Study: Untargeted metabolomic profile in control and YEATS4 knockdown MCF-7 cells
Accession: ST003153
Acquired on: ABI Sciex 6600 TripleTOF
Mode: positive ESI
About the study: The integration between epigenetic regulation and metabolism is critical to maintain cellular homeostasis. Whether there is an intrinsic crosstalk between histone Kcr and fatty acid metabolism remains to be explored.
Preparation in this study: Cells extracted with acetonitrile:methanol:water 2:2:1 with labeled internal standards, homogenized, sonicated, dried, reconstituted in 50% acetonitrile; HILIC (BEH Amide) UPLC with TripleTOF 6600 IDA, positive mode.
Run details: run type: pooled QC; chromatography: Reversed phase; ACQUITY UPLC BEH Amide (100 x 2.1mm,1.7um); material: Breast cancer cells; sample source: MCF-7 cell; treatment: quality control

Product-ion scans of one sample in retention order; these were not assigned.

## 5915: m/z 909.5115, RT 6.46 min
      peak         MZ  intensity
================================
         1   243.1332         12
         2   291.3506         12
         3   296.0664         12
         4   298.0041         12
         5   372.2276         12
         6   428.2155         12
         7   449.2554         12
         8   472.3381         12
         9   511.8069         12
        10   557.2661         12
        11   596.3217         35
        12   694.8395         12
        13   763.4119         24
        14   807.1657         12
        15   807.4332        100
        16   807.7248         12
        17   812.8895         12
        18   834.3782         12

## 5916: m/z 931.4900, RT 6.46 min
      peak         MZ  intensity
================================
         1    62.9657          2
         2   144.1074          2
         3   145.9352          2
         4   196.8319          2
         5   235.2846          2
         6   244.1774          2
         7   266.9346          2
         8   298.6911          4
         9   308.9423          2
        10   331.3232          4
        11   363.8885          2
        12   375.7526          2
        13   408.0803          2
        14   909.4938         11
        15   909.9813          4
        16   928.4691          4
        17   928.6403          4
        18   931.4862        100

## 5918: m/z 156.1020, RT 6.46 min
      peak         MZ  intensity
================================
         1    56.0508         11
         2    68.0515          4
         3    81.0470          9
         4    82.0559         17
         5    83.0634         74
         6    93.0478         40
         7    95.0622          9
         8   110.0751        100

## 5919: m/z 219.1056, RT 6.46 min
      peak         MZ  intensity
================================
         1    44.0510         27
         2    56.0498          9
         3    68.0492          3
         4    81.0482         12
         5    82.0546         22
         6    83.0609         43
         7    84.0436         35
         8    93.0478         33
         9    95.0635         11
        10    98.9781          4
        11   102.0552         14
        12   110.0751        100
        13   130.0535         15
        14   148.0651          4
        15   156.0798          3

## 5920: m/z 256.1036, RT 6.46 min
      peak         MZ  intensity
================================
         1    45.0368          4
         2    60.0822          9
         3    61.0117          4
         4    70.0719          9
         5    71.0731         13
         6    72.0288          4
         7    73.0306          4
         8    84.0449          9
         9    86.0981         69
        10    89.0598         13
        11    98.9851         18
        12   102.0566          9
        13   104.1099        100
        14   123.0614          9
        15   124.0627         13
        16   125.0069         54
        17   166.0705         22
        18   184.0834          9

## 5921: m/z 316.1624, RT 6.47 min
      peak         MZ  intensity
================================
         1    44.0529          4
         2    70.0660        100
         3    72.0801          4
         4    74.0635          8
         5    84.0487          4
         6    86.1007          4
         7    90.0559          8
         8    98.1034          4
         9   102.0581         12
        10   104.1085          4
        11   116.0746         12
        12   123.0583          4
        13   124.9990          8
        14   128.0801          4
        15   130.0535          4
        16   199.1177         12
        17   201.0998          8
        18   245.1314         12

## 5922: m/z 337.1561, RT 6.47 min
      peak         MZ  intensity
================================
         1    62.9925         25
         2    78.9866         75
         3    81.0735         25
         4   100.0098         25
         5   104.1056         50
         6   127.0088         25
         7   130.0551         50
         8   135.1151         25
         9   136.1642         25
        10   137.0710         50
        11   154.0864        100
        12   158.0312         25
        13   182.0829         75
        14   203.9899         25
        15   205.0571         25
        16   217.7491         25
        17   273.2723         25
        18   297.7979         25

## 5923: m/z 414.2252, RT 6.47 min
      peak         MZ  intensity
================================
         1    42.0402         25
         2    70.0660         75
         3    84.0861         25
         4   110.0736         25
         5   116.0746         50
         6   120.0693         25
         7   127.0880         50
         8   129.1096         25
         9   139.0840         25
        10   141.1017         25
        11   155.0981         25
        12   158.0984         25
        13   167.0989         25
        14   181.1020         25
        15   234.0983         50
        16   246.1093         50
        17   264.1111         50
        18   414.2270        100

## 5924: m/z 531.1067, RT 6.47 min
      peak         MZ  intensity
================================
         1    70.0648         50
         2   101.0101         50
         3   129.1001        100
         4   140.0270         50
         5   156.0605         50
         6   168.0140         50
         7   169.0448         50
         8   184.0701         50
         9   186.1312        100
        10   189.1169         50
        11   197.1159         50
        12   224.0233         50
        13   228.1078         50
        14   243.0499        100
        15   244.2367         50
        16   302.1329        100
        17   384.0771        100
        18   429.0244        100

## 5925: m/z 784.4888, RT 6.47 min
      peak         MZ  intensity
================================
         1   124.0330          1
         2   143.1457          1
         3   197.1179          1
         4   213.1655          1
         5   222.1363          1
         6   240.1490          1
         7   250.0782          1
         8   258.1610          1
         9   262.9908          1
        10   315.1736          3
        11   342.2192          1
        12   344.0832          1
        13   373.1989          1
        14   400.4342          3
        15   437.7163          1
        16   451.8477          1
        17   531.2974          3
        18   784.4927        100

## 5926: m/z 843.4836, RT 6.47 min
      peak         MZ  intensity
================================
         1    80.0103         10
         2   115.9520         10
         3   211.0328         10
         4   256.0586         10
         5   282.1553         10
         6   323.7414         10
         7   330.0836         10
         8   342.2192         10
         9   372.4283         10
        10   424.7733         10
        11   536.2065         10
        12   544.2944         10
        13   617.4363         19
        14   782.1367         19
        15   782.4590         19
        16   784.4849        100
        17   784.8864         29
        18   806.1359         19

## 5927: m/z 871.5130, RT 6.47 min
      peak         MZ  intensity
================================
         1    57.0071         33
         2   220.1926         33
         3   226.7726         33
         4   239.0678         33
         5   326.2470         33
         6   330.0428         33
         7   339.3084         33
         8   347.1741        100
         9   348.1620         33
        10   460.2419         33
        11   488.1989         33
        12   495.2418         33
        13   499.2405         33
        14   588.1273         33
        15   843.4473         67
        16   843.7575         67
        17   843.9290         67
        18   862.9911         67

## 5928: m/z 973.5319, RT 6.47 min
      peak         MZ  intensity
================================
         1    65.9008         50
         2   103.8849         50
         3   144.0045         50
         4   192.8595         50
         5   306.7527         50
         6   357.9879         50
         7   426.5159         50
         8   477.1271         50
         9   485.8944         50
        10   509.1460         50
        11   608.1927         50
        12   623.2538         50
        13   632.6038         50
        14   674.4315         50
        15   689.9176        100
        16   721.8738         50
        17   749.3547        100
        18   871.5085        100

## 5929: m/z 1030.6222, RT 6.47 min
      peak         MZ  intensity
================================
         1    46.0468         33
         2   171.8667         33
         3   195.8748         33
         4   216.2647         33
         5   227.2532         33
         6   466.8866         33
         7   641.3824         33
         8   724.0919         33
         9   832.2970         33
        10   846.0656         33
        11   859.9512         33
        12   873.7670         33
        13   877.6389         33
        14   919.0762         33
        15   927.0308         33
        16   963.9854         33
        17   973.5079        100
        18   973.8105         33

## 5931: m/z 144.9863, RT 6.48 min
      peak         MZ  intensity
================================
         1    62.9301        100
         2   103.9595         14
         3   131.9663         10

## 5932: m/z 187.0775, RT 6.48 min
      peak         MZ  intensity
================================
         1    41.0394         28
         2    46.0660         14
         3    55.0537         28
         4    56.0520         28
         5    62.9290        100
         6    70.0685         14
         7    81.0610         14
         8    83.0892         28
         9    84.0476         79
        10    88.0245         28
        11    96.0501         14
        12   103.9581         14
        13   112.0152         14
        14   114.0112         14
        15   131.9679         41
        16   133.9140         14
        17   169.0487         14
        18   181.8861         14

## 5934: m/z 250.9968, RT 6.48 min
      peak         MZ  intensity
================================
         1    59.0486         11
         2    64.9291          7
         3    68.0516          7
         4    70.0661          7
         5    72.0814         11
         6    84.0463         18
         7    98.0590          7
         8   104.0728          7
         9   114.0608          7
        10   130.0537         18
        11   153.8652         14
        12   181.8671         11
        13   188.1020          7
        14   196.9742         33
        15   198.0822          7
        16   209.8812         18
        17   216.1266         11
        18   223.9858        100

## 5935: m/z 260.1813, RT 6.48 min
      peak         MZ  intensity
================================
         1    46.0650         54
         2    70.0649        100
         3    71.0625         15
         4    75.0538         15
         5    86.0995         11
         6    88.0891         19
         7    98.9768         49
         8   104.1086         38
         9   105.1148         11
        10   106.1186         11
        11   115.0882         26
        12   116.0748         44
        13   127.0074         15
        14   156.0730         15
        15   157.0472         11
        16   172.1121         22
        17   173.1018         19
        18   203.1561         19

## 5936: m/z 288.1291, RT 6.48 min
      peak         MZ  intensity
================================
         1    46.0679          4
         2    48.9395          4
         3    68.0527          4
         4    70.0673         21
         5    81.0344          7
         6    83.0610          7
         7    84.0695          4
         8    85.0296          4
         9    95.0870          7
        10    98.9740          7
        11   110.0723         79
        12   116.0748         22
        13   127.0533          7
        14   142.0500          7
        15   156.0818        100
        16   169.0670          7
        17   173.1036         11
        18   185.0402         18

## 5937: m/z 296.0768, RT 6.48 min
      peak         MZ  intensity
================================
         1    44.0492         25
         2    46.0660         75
         3    57.0560         25
         4    63.9880         25
         5    70.0497         25
         6    76.0200         25
         7    77.9385         25
         8    84.0837         50
         9    86.1021         50
        10   104.1115        100
        11   124.0848         50
        12   142.1020         50
        13   150.0591         50
        14   152.9548         75
        15   156.0818         50
        16   195.0145         50
        17   223.9816         50
        18   237.0018         50

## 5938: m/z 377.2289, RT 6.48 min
      peak         MZ  intensity
================================
         1    60.0550          5
         2    70.0673         23
         3    74.0624          5
         4   112.0896         10
         5   115.0867          7
         6   116.0763          7
         7   130.0906         10
         8   144.0806          6
         9   158.0968         19
        10   175.1249         73
        11   185.1014          5
        12   203.1080         23
        13   254.1398          7
        14   259.1469         16
        15   276.1682          7
        16   333.2039         24
        17   359.2233          9
        18   377.2311        100

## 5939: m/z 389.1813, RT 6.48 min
      peak         MZ  intensity
================================
         1    56.0530         11
         2    70.0661        100
         3    74.0612         11
         4    84.0824         23
         5   111.0490         11
         6   116.0718         17
         7   129.1050         43
         8   130.0617         11
         9   147.1177         17
        10   159.0826         17
        11   171.1180         45
        12   175.1249         35
        13   191.0723         17
        14   199.1161         17
        15   274.2052         17
        16   292.1216         17
        17   333.2065         23
        18   377.2284         57

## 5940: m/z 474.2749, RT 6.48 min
      peak         MZ  intensity
================================
         1    70.0638         10
         2    72.0814         10
         3    84.0798         10
         4   116.0748         10
         5   129.1066        100
         6   213.0919         10
         7   230.1632         26
         8   244.1733         10
         9   263.1485         10
        10   270.1316         10
        11   281.1722         10
        12   287.1468         10
        13   323.1858         26
        14   327.1264         10
        15   341.1936         10
        16   359.2073         10
        17   377.2229         10
        18   474.2803         89

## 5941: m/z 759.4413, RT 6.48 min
      peak         MZ  intensity
================================
         1    72.0647          1
         2    86.0969          1
         3    89.9947          1
         4   129.1098          3
         5   216.1286          1
         6   239.7249          1
         7   271.0887          1
         8   279.7953          1
         9   282.0731          3
        10   295.1053          1
        11   327.1289          1
        12   330.0918          3
        13   341.1884          1
        14   352.0359          1
        15   355.0800          3
        16   356.0765          1
        17   474.2864          3
        18   759.4382        100

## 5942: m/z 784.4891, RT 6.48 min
      peak         MZ  intensity
================================
         1    81.0838          2
         2    97.0983          2
         3   129.1050          2
         4   185.1683          2
         5   244.2348          2
         6   250.0942          2
         7   258.1230          3
         8   329.1911          2
         9   334.8298          2
        10   346.3947          2
        11   378.3484          2
        12   427.9748          2
        13   470.3220          2
        14   536.6403          2
        15   646.3044          2
        16   759.4382         25
        17   782.0828          3
        18   784.4900        100

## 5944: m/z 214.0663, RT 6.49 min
      peak         MZ  intensity
================================
         1    68.0527         25
         2    70.0673        100
         3    71.0720         75
         4    72.0838         25
         5    77.0416         25
         6    85.0659         25
         7    93.0438         25
         8   110.9794         50
         9   131.1555         21
        10   133.0761         21
        11   133.9742         21
        12   134.1027         21
        13   135.8383         21
        14   139.0842         21
        15   139.8260         21
        16   140.0887         21
        17   160.8263         25
        18   178.1414         25

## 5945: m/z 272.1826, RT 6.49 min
      peak         MZ  intensity
================================
         1    60.0561         15
         2    70.0661        100
         3    75.0270         23
         4    83.0661         15
         5    98.9642         15
         6   112.0926         15
         7   115.0867         15
         8   116.0718         31
         9   123.0585         15
        10   153.0782         15
        11   168.0069         23
        12   174.1072         15
        13   175.1249         23
        14   178.9940         15
        15   181.9941         23
        16   195.0852         31
        17   213.0878         23
        18   255.1490         15

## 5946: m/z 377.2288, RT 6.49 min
      peak         MZ  intensity
================================
         1    70.0661         15
         2   112.0881          7
         3   116.0748         11
         4   130.0890         16
         5   157.1036          5
         6   158.0968         22
         7   159.0844          6
         8   175.1231         68
         9   203.1100         17
        10   241.1391          5
        11   254.1308          9
        12   259.1446         15
        13   298.1574          7
        14   315.1865          5
        15   333.2014         19
        16   359.2153          6
        17   360.2042          5
        18   377.2311        100

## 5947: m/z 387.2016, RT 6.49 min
      peak         MZ  intensity
================================
         1    70.0673        100
         2    90.0574          9
         3   102.0582          6
         4   104.1100          6
         5   112.0941          6
         6   116.0824          6
         7   123.0631          6
         8   136.0267          9
         9   141.1052         47
        10   158.0933          9
        11   169.0999         41
        12   175.1212         17
        13   184.0780          9
        14   201.0921         61
        15   298.1647          9
        16   333.2039         12
        17   346.0547         12
        18   377.2393         31

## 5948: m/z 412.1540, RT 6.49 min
      peak         MZ  intensity
================================
         1    70.0685         18
         2    76.0273         12
         3    84.0463         12
         4   130.0537         24
         5   139.0212          6
         6   142.0433         18
         7   162.0262         18
         8   169.1035         12
         9   170.0350         12
        10   184.0780         12
        11   206.1133         12
        12   216.0977        100
        13   234.1030         37
        14   244.1272         12
        15   245.0811         12
        16   291.0800         24
        17   298.1623         12
        18   412.1479         24

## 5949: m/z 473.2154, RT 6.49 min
      peak         MZ  intensity
================================
         1    84.0450         14
         2   126.0589         39
         3   148.0585          7
         4   156.0853         27
         5   158.1039          7
         6   166.0653         14
         7   175.0970          7
         8   197.1044         14
         9   204.0926         14
        10   211.1454         14
        11   225.1041         27
        12   235.0953         14
        13   236.0897         14
        14   252.1185         34
        15   253.1013         92
        16   270.1316        100
        17   312.9251         14
        18   340.9315         14

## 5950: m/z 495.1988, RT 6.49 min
      peak         MZ  intensity
================================
         1    57.0857          3
         2   123.0569          3
         3   128.9582          3
         4   137.0728          3
         5   156.0888          3
         6   159.0897          3
         7   178.0570          3
         8   197.0057          3
         9   225.1146          3
        10   243.1029         10
        11   275.0902          8
        12   340.1223          5
        13   344.0316          5
        14   348.0602          5
        15   358.1427         65
        16   375.1513          8
        17   473.3044          5
        18   495.2050        100

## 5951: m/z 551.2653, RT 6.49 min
      peak         MZ  intensity
================================
         1    56.9181          2
         2   161.9367          2
         3   168.0124          2
         4   226.8343          2
         5   232.0539          2
         6   245.0526          2
         7   273.9260          2
         8   300.8060          2
         9   303.0624          2
        10   304.9148          2
        11   358.1480          4
        12   376.2083          4
        13   379.1853          4
        14   422.2116          8
        15   436.1835          4
        16   495.2113          8
        17   537.3470          4
        18   551.2684        100

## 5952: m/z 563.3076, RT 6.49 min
      peak         MZ  intensity
================================
         1    84.0837          8
         2   104.0541         16
         3   108.1346          8
         4   126.0589         16
         5   129.1050         32
         6   149.0811          8
         7   189.1346         16
         8   246.1935         16
         9   258.0644         16
        10   260.1637         16
        11   377.2393         16
        12   428.2161         16
        13   464.2340         16
        14   520.1202         16
        15   545.2761         16
        16   546.3004         16
        17   551.2618         83
        18   563.3079        100

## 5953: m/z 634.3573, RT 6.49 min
      peak         MZ  intensity
================================
         1    95.0144          3
         2   121.8532          3
         3   149.1120          3
         4   180.9926          3
         5   183.1563          3
         6   184.1962          3
         7   257.7281          3
         8   258.1140          9
         9   264.1183          3
        10   269.1231          3
        11   286.9968          3
        12   294.1572          3
        13   377.2421          6
        14   473.1730          6
        15   514.3320          6
        16   563.3079          9
        17   616.3412          6
        18   634.3521        100

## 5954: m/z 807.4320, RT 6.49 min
      peak         MZ  intensity
================================
         1    86.0786          2
         2    96.0432          2
         3   103.9638          2
         4   192.0000          2
         5   203.1421          2
         6   205.0434          2
         7   226.0877          2
         8   257.1260          2
         9   258.1208          2
        10   296.0935          2
        11   321.0318          2
        12   322.1634          2
        13   330.0765          2
        14   355.1621          2
        15   359.1700          5
        16   557.2902         12
        17   634.3627          9
        18   807.4385        100

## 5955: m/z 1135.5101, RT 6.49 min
      peak         MZ  intensity
================================
         1    87.9085          4
         2   116.8939          4
         3   191.9689          4
         4   223.1621          4
         5   226.8216          4
         6   371.7077          4
         7   450.2903          4
         8   499.0592          4
         9   508.9470          4
        10   509.0706          4
        11   528.0960          4
        12   532.0110          4
        13   546.8885          4
        14   557.3001          8
        15   560.7991          4
        16   807.4305         55
        17   807.9177          8
        18  1135.5194        100

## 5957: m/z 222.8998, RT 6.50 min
      peak         MZ  intensity
================================
         1    62.9267         50
         2    87.0987         25
         3    88.0245         50
         4    91.0618         25
         5    98.9796         75
         6    99.9790         25
         7   111.0090         25
         8   112.0480         25
         9   116.0354         25
        10   134.0262         25
        11   137.9281         21
        12   143.9423         21
        13   145.9592         21
        14   149.0279         50
        15   153.8634        100
        16   181.8690         50
        17   207.0081         25
        18   209.8791         75

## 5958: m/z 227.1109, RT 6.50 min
      peak         MZ  intensity
================================
         1    43.0098         12
         2    52.9972         12
         3    56.0519         12
         4    70.0661        100
         5    81.0205         12
         6    83.0623         12
         7    84.0450         75
         8    86.0108         12
         9    96.0156         12
        10    98.0743         12
        11   104.1072         12
        12   110.0723         23
        13   116.0718         58
        14   121.0617         12
        15   123.0538         12
        16   140.0072         23
        17   156.0853         23
        18   210.0930         23

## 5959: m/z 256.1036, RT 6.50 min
      peak         MZ  intensity
================================
         1    45.0359          5
         2    60.0834         17
         3    83.0917          5
         4    86.0969         34
         5    98.9908          5
         6   104.1086        100
         7   123.0569          5
         8   124.0629          5
         9   125.0039         65
        10   166.0635         17
        11   184.0798          8

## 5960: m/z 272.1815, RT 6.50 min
      peak         MZ  intensity
================================
         1    40.9863          6
         2    46.0650          6
         3    60.0540          6
         4    61.0403          6
         5    70.0673        100
         6    72.0826         12
         7    75.0319          6
         8   104.1129         12
         9   110.0723         12
        10   112.0956         12
        11   116.0733         38
        12   127.9769         12
        13   166.9884         12
        14   175.1268         24
        15   195.1166         12
        16   238.1260         12
        17   255.1602         12
        18   272.1842         12

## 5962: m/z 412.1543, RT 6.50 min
      peak         MZ  intensity
================================
         1    74.9783          5
         2    76.0261         11
         3    84.0463          5
         4   110.0767         22
         5   130.0537         27
         6   142.0366         16
         7   144.0148         11
         8   152.0800         16
         9   162.0244         22
        10   170.0405         11
        11   179.0598         22
        12   188.0962         11
        13   198.0802         11
        14   216.0997        100
        15   234.1094         27
        16   245.0723         11
        17   262.1372         16
        18   291.0776         11

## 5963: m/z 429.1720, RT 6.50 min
      peak         MZ  intensity
================================
         1   122.0751        100
         2   156.0642         32
         3   179.0522          8
         4   199.0784          4
         5   243.1094          3
         6   300.1263         37
         7   308.0936         10
         8   412.1422          4
         9   429.1734         55

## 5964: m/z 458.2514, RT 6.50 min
      peak         MZ  intensity
================================
         1    70.0649         20
         2   115.0897          8
         3   122.0767         12
         4   156.0677         12
         5   169.1072          8
         6   173.0981          8
         7   179.0522          8
         8   197.1063         20
         9   204.1066          8
        10   213.1288          8
        11   255.1490          8
        12   256.1129          8
        13   300.1263         16
        14   308.1059         12
        15   343.1927         16
        16   361.1997         12
        17   429.1793         23
        18   458.2519        100

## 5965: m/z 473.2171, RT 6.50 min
      peak         MZ  intensity
================================
         1    70.0720          8
         2    84.0476          8
         3   110.0737         11
         4   126.0620         15
         5   143.0854         11
         6   156.0835         30
         7   166.0635          8
         8   204.0986          8
         9   211.0862          8
        10   225.1083         15
        11   235.0952         19
        12   236.0789          8
        13   252.1163         30
        14   253.0991         95
        15   263.1485          8
        16   270.1339        100
        17   455.2214         11
        18   473.2219         28

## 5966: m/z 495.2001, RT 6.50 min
      peak         MZ  intensity
================================
         1    70.0638          1
         2    86.1034          1
         3   116.0536          1
         4   143.0332          3
         5   213.1411          3
         6   226.0729          3
         7   238.0935          3
         8   243.1072          7
         9   251.0730          3
        10   270.1292          3
        11   275.0855         10
        12   292.1240          3
        13   312.1276          3
        14   340.1275          3
        15   358.1400         39
        16   375.1540         11
        17   380.1930          4
        18   495.2050        100

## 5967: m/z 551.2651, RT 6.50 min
      peak         MZ  intensity
================================
         1   123.0538          2
         2   126.0589          2
         3   213.9935          1
         4   243.0437          1
         5   245.0657          1
         6   259.0473          1
         7   275.0762          1
         8   280.1903          1
         9   311.1228          1
        10   341.1131          1
        11   358.1426          4
        12   376.2164          2
        13   404.2120          2
        14   422.2231          5
        15   436.2098          2
        16   495.2081          5
        17   549.5901          2
        18   551.2683        100

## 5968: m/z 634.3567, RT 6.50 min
      peak         MZ  intensity
================================
         1    70.0638          1
         2   133.0550          1
         3   146.0560          1
         4   200.0452          1
         5   258.1208          3
         6   286.9111          1
         7   308.0616          1
         8   311.1922          3
         9   327.0705          1
        10   377.2420          1
        11   382.2345          1
        12   385.1746          1
        13   514.3065          3
        14   529.3013          3
        15   551.2650         16
        16   581.1722          3
        17   616.3517          4
        18   634.3555        100

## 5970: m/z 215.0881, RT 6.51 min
      peak         MZ  intensity
================================
         1    41.0412          7
         2    56.0519         14
         3    60.0605          7
         4    67.0421          7
         5    68.0527         21
         6    70.0673         35
         7    74.0104          7
         8    80.0557         14
         9    81.0483         14
        10    84.0501         35
        11    98.0645         14
        12   108.0499         14
        13   122.0782         39
        14   123.0834        100
        15   152.0852         21
        16   154.0500         21
        17   156.0572         14
        18   195.0734         14

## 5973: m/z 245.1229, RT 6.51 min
      peak         MZ  intensity
================================
         1    70.0673        100

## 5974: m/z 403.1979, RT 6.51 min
      peak         MZ  intensity
================================
         1    70.0661        100

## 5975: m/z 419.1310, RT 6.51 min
      peak         MZ  intensity
================================
         1    43.0578          4
         2    57.0708          8
         3    70.0685          8
         4    71.0897         11
         5    81.0572          4
         6    84.0824          4
         7    85.0827          4
         8   112.0167          4
         9   122.0767        100
        10   126.0399         26
        11   129.1098          8
        12   130.1082          8
        13   140.0804          8
        14   140.9784          4
        15   149.0262         15
        16   199.1160          8
        17   202.0958          8
        18   298.0628         26

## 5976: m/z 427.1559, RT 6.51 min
      peak         MZ  intensity
================================
         1    70.0602         15
         2    84.0489         31
         3    97.0360         15
         4   103.9323         15
         5   118.0958         15
         6   122.0782         31
         7   130.0505         62
         8   136.0644         89
         9   145.0404         31
        10   149.1240         15
        11   163.0510         31
        12   209.0858         15
        13   211.0739         15
        14   229.8029         31
        15   238.0935         31
        16   250.1075        100
        17   298.1089         31
        18   367.0835         31

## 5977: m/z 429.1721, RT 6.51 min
      peak         MZ  intensity
================================
         1    81.0471          4
         2   122.0751        100
         3   145.0607          3
         4   156.0642         31
         5   179.0522         11
         6   233.0698          5
         7   300.1214         28
         8   308.1010         12
         9   429.1705         67

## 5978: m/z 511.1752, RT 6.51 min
      peak         MZ  intensity
================================
         1    81.0509          5
         2    84.0489          5
         3    87.9032          5
         4   110.9217          5
         5   122.0751         84
         6   155.0668          5
         7   156.0625         47
         8   161.8706          5
         9   162.0208          5
        10   177.0345          9
        11   179.0560          9
        12   291.0728         18
        13   300.1287         30
        14   308.1010         14
        15   364.0927          9
        16   374.1041         28
        17   429.1793         57
        18   511.1719        100

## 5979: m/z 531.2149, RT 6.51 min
      peak         MZ  intensity
================================
         1   169.1035          5
         2   187.0837          7
         3   243.0502          5
         4   301.1619          5
         5   318.1701          5
         6   327.1264        100
         7   345.1455          7
         8   385.0201          5
         9   401.0424          5
        10   456.2144          5
        11   511.1909          5
        12   531.2171         32

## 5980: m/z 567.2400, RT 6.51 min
      peak         MZ  intensity
================================
         1    48.0003          3
         2    96.0680          3
         3   122.0751          3
         4   129.1082          3
         5   177.0364          6
         6   179.0541          3
         7   187.2337          3
         8   197.0412          3
         9   224.1415          3
        10   245.1185          6
        11   308.1035          6
        12   310.1915          9
        13   327.1315         16
        14   355.2177          6
        15   438.1934          9
        16   531.2171          9
        17   549.0630          6
        18   567.2407        100

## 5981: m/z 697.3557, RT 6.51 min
      peak         MZ  intensity
================================
         1    70.0638          7
         2    72.0122          7
         3   114.1058          7
         4   148.9387         15
         5   177.8245          7
         6   179.8580          7
         7   204.9246          7
         8   242.9977          7
         9   245.1075          7
        10   308.1084          7
        11   310.1841         15
        12   330.0739          7
        13   334.0279          7
        14   390.0414         30
        15   567.2440         30
        16   568.0677         15
        17   599.3774        100
        18   679.0939         15

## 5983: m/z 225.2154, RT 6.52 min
      peak         MZ  intensity
================================
         1    44.0520         14
         2    67.9750          7
         3    70.0673         36
         4    72.0885          7
         5    81.0344          7
         6    82.0687          7
         7    83.0033         28
         8    96.0817        100
         9    97.0401          7
        10    98.1007         14
        11   101.0145         14
        12   105.0384          7
        13   111.0119          7
        14   122.0906          7
        15   124.0253         14
        16   137.0760          7
        17   139.1305         21
        18   162.0314         14

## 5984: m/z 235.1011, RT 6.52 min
      peak         MZ  intensity
================================
         1    42.0357         15
         2    56.0519         15
         3    57.0379         15
         4    60.0452        100
         5    62.9289         15
         6    69.0697         31
         7    84.0475         92
         8    86.0942         31
         9    87.0580         31
        10   102.0610         46
        11   130.0552         99
        12   148.0686         31
        13   151.8634         77
        14   152.8765         31
        15   179.8711         31
        16   180.8658         31
        17   207.8844         61
        18   208.8927         46
